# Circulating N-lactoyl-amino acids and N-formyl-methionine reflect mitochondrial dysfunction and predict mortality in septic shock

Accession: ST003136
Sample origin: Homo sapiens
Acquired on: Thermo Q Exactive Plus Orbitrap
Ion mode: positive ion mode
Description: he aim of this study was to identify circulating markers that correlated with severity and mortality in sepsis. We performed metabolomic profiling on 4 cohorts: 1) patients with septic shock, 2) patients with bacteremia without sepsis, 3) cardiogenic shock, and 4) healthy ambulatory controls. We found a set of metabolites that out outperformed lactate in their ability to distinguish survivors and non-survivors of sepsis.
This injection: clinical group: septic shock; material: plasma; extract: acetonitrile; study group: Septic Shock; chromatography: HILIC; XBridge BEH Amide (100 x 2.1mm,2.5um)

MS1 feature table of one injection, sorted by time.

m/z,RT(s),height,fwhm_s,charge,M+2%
448.217,263,1.9e5,7,-,-
174.124,263,1.7e5,8,-,-
358.113,263,1.7e5,6,-,-
226.128,263,1.6e5,5,-,-
163.096,263,1.4e5,4,-,-
237.148,263,1.4e5,7,-,-
513.191,263,1.4e5,5,-,-
158.129,263,1.3e5,10,-,-
134.118,263,1.2e5,25,-,-
184.097,263,1.2e5,10,-,-
439.193,263,9.9e4,6,-,-
350.082,263,9.3e4,10,-,-
616.369,263,7.7e4,7,-,-
403.320,263,6.7e4,5,-,-
304.161,264,1.1e6,7,-,-
327.068,264,1.1e6,5,1,-
100.076,264,8.6e5,6,-,-
489.207,264,6.0e5,6,1,18
284.064,264,5.9e5,7,-,-
200.092,264,5.6e5,11,-,-
129.055,264,4.9e5,5,-,-
240.084,264,4.7e5,12,1,-
375.139,264,3.6e5,6,-,-
218.102,264,3.0e5,5,-,-
160.097,264,2.5e5,12,-,-
277.089,264,2.0e5,7,-,-
269.149,264,1.5e5,8,-,-
416.166,264,1.2e5,10,-,-
127.039,264,1.1e5,11,-,-
453.173,264,8.7e4,12,-,-
325.053,264,8.1e4,5,-,-
135.044,264,8.0e4,5,-,-
94.095,264,7.8e4,10,-,-
293.136,264,7.3e4,6,-,-
288.053,264,6.7e4,6,-,-
279.134,264,6.4e4,7,-,-
80.049,266,5.3e5,33,-,-
172.083,266,4.5e5,7,-,-
194.065,266,4.0e5,5,-,-
348.238,266,2.7e5,6,-,-
436.181,266,2.1e5,5,-,-
274.165,266,1.6e5,6,-,-
210.039,266,1.5e5,5,-,-
132.152,266,1.4e5,5,-,-
349.197,266,1.3e5,8,-,-
165.013,266,1.3e5,6,-,-
275.160,266,1.2e5,5,-,-
361.149,266,9.5e4,10,-,-
604.332,266,7.2e4,8,-,-
391.157,266,6.5e4,6,-,-
127.050,266,6.2e4,17,-,-
221.045,267,8.1e5,6,-,-
188.128,267,7.2e5,10,1,-
140.071,267,5.2e5,5,-,-
132.098,267,3.8e5,6,-,-
176.066,267,3.6e5,6,-,-
176.092,267,3.2e5,6,-,-
98.060,267,2.4e5,7,-,-
180.063,267,2.3e5,7,-,-
275.124,267,1.9e5,7,-,-
197.128,267,1.9e5,7,-,-
171.113,267,1.7e5,10,-,-
197.078,267,1.3e5,5,-,-
228.098,267,1.2e5,7,-,-
216.098,267,1.1e5,10,-,-
383.131,267,8.6e4,7,-,-
217.068,267,6.2e4,6,-,-
221.092,268,5.3e5,8,-,-
122.081,268,4.9e5,36,-,-
261.144,268,3.4e5,6,-,-
148.097,268,3.3e5,7,-,-
156.065,268,3.0e5,6,-,-
203.081,268,2.0e5,7,-,-
370.085,268,2.0e5,6,-,-
353.192,268,1.8e5,7,-,-
194.079,268,1.6e5,6,-,-
475.110,268,1.5e5,8,-,-
507.147,268,1.3e5,12,-,-
174.076,268,1.2e5,5,-,-
324.080,268,1.1e5,6,-,-
392.067,268,1.1e5,5,-,-
465.118,268,1.1e5,12,-,-
155.081,268,1.0e5,7,-,-
283.126,268,9.5e4,6,-,-
169.097,268,7.9e4,11,-,-
259.129,268,7.0e4,10,-,-
82.945,268,6.1e4,11,-,-
326.079,268,5.8e4,10,-,-
186.112,269,1.0e6,7,1,-
157.072,269,5.1e5,7,-,-
179.054,269,1.7e5,6,-,-
120.066,269,1.6e5,6,-,-
242.113,269,1.4e5,6,-,-
175.086,269,1.0e5,7,-,-
170.056,269,9.6e4,6,-,-
277.116,269,9.4e4,6,-,-
302.098,269,7.2e4,5,-,-
204.087,270,9.9e5,10,1,-
277.176,270,6.7e5,5,-,-
492.143,270,5.6e5,8,1,-
152.071,270,5.5e5,12,1,-
162.112,270,4.3e5,7,-,-
186.076,270,4.2e5,10,-,-
206.040,270,4.1e5,7,-,-
84.081,270,3.3e5,11,-,-
359.108,270,2.7e5,8,-,-
335.111,270,2.2e5,6,-,-
339.068,270,1.7e5,7,-,-
198.074,270,1.4e5,11,-,-
295.086,270,1.4e5,7,-,-
241.118,270,1.3e5,8,-,-
199.058,270,1.2e5,6,-,-
257.186,270,1.1e5,6,-,-
317.086,270,9.8e4,6,-,-
334.114,270,8.3e4,5,-,-
241.104,270,7.8e4,5,-,-
592.368,270,7.8e4,5,-,-
151.084,270,7.7e4,5,-,-
263.998,270,7.6e4,5,-,-
341.048,270,7.5e4,5,-,-
321.976,270,7.3e4,6,-,-
73.076,270,6.9e4,18,-,-
513.066,270,6.6e4,7,-,-
234.087,270,6.5e4,5,-,-
404.133,270,6.5e4,5,-,-
211.108,270,6.4e4,13,-,-
272.149,270,6.3e4,12,-,-
189.073,272,6.7e5,6,-,-
302.196,272,5.7e5,10,1,-
260.053,272,5.6e5,7,-,-
175.058,272,5.6e5,6,-,-
187.058,272,5.4e5,5,-,-
306.002,272,3.8e5,6,-,-
104.071,272,3.3e5,8,-,-
184.037,272,3.3e5,6,-,-
230.139,272,2.4e5,6,-,-
284.020,272,2.4e5,7,-,-
215.064,272,1.9e5,6,-,-
190.045,272,1.9e5,5,-,-
497.092,272,1.5e5,8,-,-
349.127,272,1.5e5,5,-,-
87.057,272,1.4e5,5,-,-
198.087,272,1.4e5,5,-,-
127.087,272,1.3e5,8,-,-
76.039,272,1.3e5,7,-,-
165.076,272,1.3e5,6,-,-
159.065,272,1.3e5,8,-,-
136.048,272,1.2e5,6,-,-
346.222,272,1.1e5,7,-,-
321.078,272,1.1e5,6,-,-
228.084,272,1.1e5,4,-,-
120.102,272,1.0e5,7,-,-
279.031,272,1.0e5,6,-,-
229.155,272,9.8e4,6,-,-
87.044,272,9.7e4,5,-,-
398.253,272,9.3e4,7,-,-
267.095,272,9.2e4,6,-,-
245.113,272,8.8e4,8,-,-
538.149,272,8.5e4,10,-,-
99.066,272,8.4e4,12,-,-
216.032,272,8.1e4,8,-,-
147.077,272,6.6e4,10,-,-
212.091,272,6.4e4,6,-,-
203.102,272,5.8e4,5,-,-
114.055,273,1.0e6,17,1,-
144.065,273,6.9e5,7,-,-
239.100,273,5.9e5,5,-,-
132.066,273,5.7e5,6,-,-
204.044,273,4.2e5,7,-,-
154.048,273,2.2e5,8,-,-
85.028,273,2.1e5,6,-,-
104.992,273,1.8e5,23,-,-
102.037,273,1.7e5,5,-,-
283.140,273,1.7e5,7,-,-
106.049,273,1.2e5,5,-,-
194.022,273,1.0e5,5,-,-
199.108,273,7.9e4,6,-,-
408.099,273,7.8e4,8,-,-
72.044,273,7.4e4,14,-,-
222.097,274,9.3e5,8,1,-
157.061,274,8.8e5,5,-,-
217.118,274,5.9e5,7,1,-
262.069,274,5.4e5,5,-,-
102.055,274,4.8e5,8,-,-
350.121,274,3.2e5,7,-,-
148.043,274,2.4e5,6,-,-
337.147,274,2.2e5,7,-,-
87.026,274,1.8e5,6,-,-
178.089,274,1.8e5,6,-,-
151.058,274,1.6e5,5,-,-
161.063,274,1.5e5,5,-,-
252.123,274,1.5e5,5,-,-
154.086,274,1.5e5,10,-,-
252.109,274,1.4e5,5,-,-
247.079,274,1.1e5,5,-,-
251.075,274,1.1e5,5,-,-
291.120,274,1.0e5,10,-,-
356.141,274,8.6e4,6,-,-
189.123,274,8.4e4,10,-,-
220.151,274,8.2e4,5,-,-
